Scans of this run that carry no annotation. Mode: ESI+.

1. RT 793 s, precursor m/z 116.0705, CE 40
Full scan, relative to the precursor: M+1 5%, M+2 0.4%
strong (>30%): 70.0652
medium (5-30%): 116.0706

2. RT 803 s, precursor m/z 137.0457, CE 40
strong (>30%): 137.0458
weak (<5%): 88.9072

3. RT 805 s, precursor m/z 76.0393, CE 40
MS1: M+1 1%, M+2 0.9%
strong (>30%): 58.0653 76.0392
medium (5-30%): 52.0889 52.3757 66.1840 74.1801

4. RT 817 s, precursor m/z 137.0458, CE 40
strong (>30%): 137.0458
weak (<5%): 95.9898

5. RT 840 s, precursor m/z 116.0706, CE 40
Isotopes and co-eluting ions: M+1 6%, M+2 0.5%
strong (>30%): 70.0652
medium (5-30%): 116.0706

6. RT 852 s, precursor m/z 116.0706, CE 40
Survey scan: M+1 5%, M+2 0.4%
strong (>30%): 70.0652
medium (5-30%): 116.0706

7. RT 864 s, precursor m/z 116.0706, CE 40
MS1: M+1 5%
strong (>30%): 70.0652
medium (5-30%): 116.0706

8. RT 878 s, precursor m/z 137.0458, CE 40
strong (>30%): 137.0458
weak (<5%): 94.0399 110.0351

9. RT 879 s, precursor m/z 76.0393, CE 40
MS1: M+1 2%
strong (>30%): 58.0652 76.0394
medium (5-30%): 53.4971 56.8065

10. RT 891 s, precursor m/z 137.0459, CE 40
strong (>30%): 137.0458
weak (<5%): 61.9588 118.8915

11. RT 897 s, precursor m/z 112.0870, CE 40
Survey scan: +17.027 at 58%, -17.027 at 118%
strong (>30%): 70.0652

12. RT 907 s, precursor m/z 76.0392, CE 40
strong (>30%): 58.0652 76.0392
medium (5-30%): 57.2308 74.1924

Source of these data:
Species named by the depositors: Homo sapiens
Instrument: Thermo Q Exactive Plus Orbitrap
Run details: material: Brain; chromatography: HILIC; Water''s Xbridge amide (100 x 3mm, 3.5 um)
Title: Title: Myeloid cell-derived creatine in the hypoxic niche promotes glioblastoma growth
